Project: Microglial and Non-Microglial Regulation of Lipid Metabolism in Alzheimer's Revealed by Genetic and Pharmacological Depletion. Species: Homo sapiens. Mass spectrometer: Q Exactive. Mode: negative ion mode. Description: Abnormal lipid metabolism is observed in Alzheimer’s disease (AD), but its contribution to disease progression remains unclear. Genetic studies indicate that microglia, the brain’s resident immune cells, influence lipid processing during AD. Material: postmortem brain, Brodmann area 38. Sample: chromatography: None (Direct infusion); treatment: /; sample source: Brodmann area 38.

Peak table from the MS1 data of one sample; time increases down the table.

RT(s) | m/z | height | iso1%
197 | 625.938 | 7.5e4 | -
197 | 764.003 | 7.5e4 | -
197 | 752.842 | 7.3e4 | -
197 | 906.652 | 6.6e4 | -
197 | 741.377 | 5.6e4 | -
197 | 805.600 | 8.3e4 | 73
197 | 760.533 | 8.1e4 | -
197 | 700.980 | 7.6e4 | 65
197 | 771.387 | 7.6e4 | -
197 | 586.858 | 7.3e4 | -
197 | 605.365 | 7.2e4 | -
197 | 588.488 | 7.1e4 | -
197 | 983.838 | 6.8e4 | -
197 | 901.536 | 6.6e4 | -
197 | 804.560 | 6.5e4 | -
197 | 617.365 | 6.2e4 | -
197 | 643.378 | 6.2e4 | -
197 | 864.604 | 6.0e4 | -
197 | 701.414 | 5.9e4 | -
197 | 580.358 | 4.9e4 | -
198 | 793.495 | 8.9e4 | -
198 | 673.388 | 8.6e4 | -
198 | 879.493 | 6.5e4 | -
198 | 878.622 | 6.2e4 | -
198 | 600.526 | 6.1e4 | -
198 | 624.948 | 5.7e4 | -
198 | 597.423 | 5.5e4 | -
198 | 810.937 | 4.9e4 | -
198 | 869.602 | 8.5e4 | -
198 | 840.526 | 8.4e4 | -
198 | 606.875 | 8.1e4 | 80
198 | 563.546 | 6.8e4 | -
199 | 592.358 | 8.8e4 | -
199 | 734.464 | 8.7e4 | -
199 | 785.509 | 7.7e4 | -
199 | 660.623 | 6.3e4 | -
199 | 761.545 | 5.8e4 | -
199 | 908.530 | 7.0e4 | -
199 | 858.651 | 6.7e4 | -
200 | 915.581 | 8.2e4 | -
200 | 994.934 | 6.1e4 | -
200 | 822.675 | 4.2e4 | -
201 | 880.505 | 8.7e4 | -
201 | 567.530 | 6.6e4 | -
201 | 717.520 | 6.4e4 | -
201 | 667.593 | 5.6e4 | -
201 | 584.351 | 7.0e4 | -
201 | 551.184 | 6.1e4 | -
201 | 823.560 | 4.7e4 | -
201 | 832.562 | 2.9e4 | -
202 | 861.633 | 6.0e4 | -
202 | 759.495 | 5.2e4 | -
203 | 710.944 | 4.4e4 | -
203 | 819.578 | 4.2e4 | -
203 | 752.543 | 7.4e4 | -
203 | 600.525 | 6.8e4 | -
203 | 905.510 | 6.6e4 | -
203 | 766.564 | 6.6e4 | -
203 | 741.377 | 5.8e4 | -
203 | 571.491 | 5.5e4 | -
203 | 617.365 | 4.4e4 | -
203 | 586.858 | 4.1e4 | -
204 | 690.939 | 4.7e4 | -
205 | 780.581 | 6.3e4 | -
205 | 598.355 | 5.4e4 | -
205 | 701.485 | 5.1e4 | -
205 | 794.525 | 4.7e4 | -
205 | 797.509 | 4.1e4 | -
205 | 729.009 | 8.0e4 | -
205 | 854.490 | 6.1e4 | -
205 | 715.500 | 5.8e4 | -
205 | 845.602 | 5.8e4 | -
205 | 567.440 | 3.0e4 | -
206 | 860.585 | 6.3e4 | -
206 | 958.912 | 7.2e4 | -
206 | 771.388 | 5.9e4 | -
206 | 551.184 | 5.8e4 | -
206 | 680.568 | 5.6e4 | -
206 | 851.519 | 5.5e4 | -
206 | 820.541 | 4.9e4 | -
206 | 806.428 | 4.5e4 | -
206 | 766.389 | 4.0e4 | -
207 | 603.317 | 5.8e4 | -
207 | 884.593 | 5.2e4 | 73
207 | 934.934 | 5.0e4 | -
207 | 910.929 | 4.6e4 | -
207 | 925.917 | 7.9e4 | -
207 | 764.003 | 5.7e4 | -
207 | 821.849 | 4.6e4 | -
207 | 579.273 | 4.0e4 | -
208 | 931.628 | 5.8e4 | -
208 | 805.600 | 4.9e4 | -
209 | 606.875 | 6.5e4 | -
209 | 770.563 | 5.5e4 | -
209 | 810.938 | 5.4e4 | -
209 | 659.379 | 4.9e4 | -
209 | 574.309 | 4.4e4 | -
209 | 871.617 | 4.3e4 | -
209 | 906.651 | 6.4e4 | -
209 | 581.366 | 5.8e4 | -
209 | 829.572 | 5.5e4 | -
209 | 559.467 | 5.2e4 | -
210 | 878.622 | 4.3e4 | -
210 | 620.860 | 4.8e4 | -
210 | 660.547 | 4.5e4 | -
210 | 864.603 | 4.5e4 | -
211 | 724.426 | 6.1e4 | -
211 | 675.935 | 7.0e4 | -
211 | 581.948 | 6.4e4 | -
211 | 651.401 | 4.1e4 | -
212 | 901.536 | 5.5e4 | -
212 | 908.917 | 5.3e4 | -
212 | 624.948 | 4.8e4 | -
213 | 665.434 | 8.9e4 | -
213 | 603.507 | 8.9e4 | -
213 | 847.637 | 8.7e4 | -
213 | 600.526 | 8.3e4 | -
213 | 867.509 | 7.7e4 | -
213 | 885.587 | 7.5e4 | -
213 | 723.510 | 6.4e4 | -
213 | 588.488 | 6.3e4 | -
213 | 797.509 | 5.4e4 | -
214 | 722.463 | 8.3e4 | 100
214 | 607.381 | 7.8e4 | -
214 | 753.556 | 7.7e4 | -
214 | 766.509 | 6.8e4 | -
214 | 572.210 | 6.7e4 | -
214 | 684.436 | 5.7e4 | -
214 | 973.829 | 5.5e4 | -
214 | 565.278 | 5.4e4 | -
214 | 806.601 | 5.2e4 | -
214 | 764.552 | 5.2e4 | -
214 | 701.485 | 6.5e4 | -
214 | 805.600 | 6.2e4 | -
214 | 709.364 | 6.0e4 | -
215 | 757.515 | 6.3e4 | -
215 | 567.530 | 5.5e4 | -
215 | 771.387 | 5.9e4 | -
216 | 605.366 | 8.4e4 | -
216 | 574.309 | 7.4e4 | -
216 | 593.403 | 6.9e4 | -
216 | 581.366 | 6.5e4 | -
216 | 667.593 | 6.0e4 | -
216 | 715.500 | 5.8e4 | -
217 | 880.600 | 7.5e4 | -
217 | 880.505 | 7.3e4 | -
217 | 827.674 | 7.0e4 | -
217 | 639.562 | 6.8e4 | -
217 | 741.377 | 6.6e4 | -
217 | 743.481 | 6.3e4 | -
217 | 592.860 | 6.2e4 | -
217 | 660.547 | 6.0e4 | -
217 | 905.509 | 5.7e4 | -
217 | 721.495 | 5.3e4 | -
217 | 625.938 | 8.6e4 | -
217 | 893.529 | 8.2e4 | -
217 | 618.373 | 8.0e4 | -
217 | 741.009 | 7.9e4 | -
217 | 782.490 | 7.4e4 | -
217 | 584.351 | 6.4e4 | -
217 | 760.543 | 6.3e4 | -
217 | 759.933 | 6.2e4 | -
217 | 821.480 | 4.7e4 | -
218 | 698.464 | 8.8e4 | 63
218 | 856.562 | 8.8e4 | 52
218 | 769.528 | 7.3e4 | -
218 | 823.560 | 6.9e4 | -
218 | 884.594 | 6.7e4 | -
218 | 863.603 | 6.3e4 | -
218 | 821.849 | 5.7e4 | -
218 | 897.577 | 5.2e4 | -
218 | 685.584 | 4.9e4 | -
218 | 594.875 | 4.8e4 | -
218 | 858.463 | 4.8e4 | -
219 | 842.498 | 5.6e4 | -
219 | 724.426 | 4.5e4 | -
219 | 788.774 | 3.5e4 | -
220 | 845.602 | 5.8e4 | -
220 | 698.506 | 5.6e4 | -
220 | 598.355 | 4.8e4 | -
220 | 787.847 | 6.1e4 | -
221 | 766.564 | 5.9e4 | -
222 | 773.487 | 5.5e4 | -
223 | 593.366 | 7.6e4 | 84
223 | 804.560 | 7.2e4 | -
223 | 983.837 | 6.6e4 | -
223 | 715.501 | 6.6e4 | -
223 | 888.661 | 5.5e4 | -
223 | 794.524 | 5.0e4 | -
225 | 925.917 | 6.4e4 | -
226 | 606.875 | 8.5e4 | -
226 | 781.527 | 8.0e4 | -
226 | 903.598 | 7.4e4 | -
226 | 854.490 | 6.6e4 | -
226 | 698.965 | 6.4e4 | -
226 | 565.277 | 5.8e4 | -
226 | 909.631 | 5.7e4 | -
226 | 771.387 | 5.6e4 | -
226 | 821.849 | 5.0e4 | -
226 | 723.490 | 5.0e4 | -
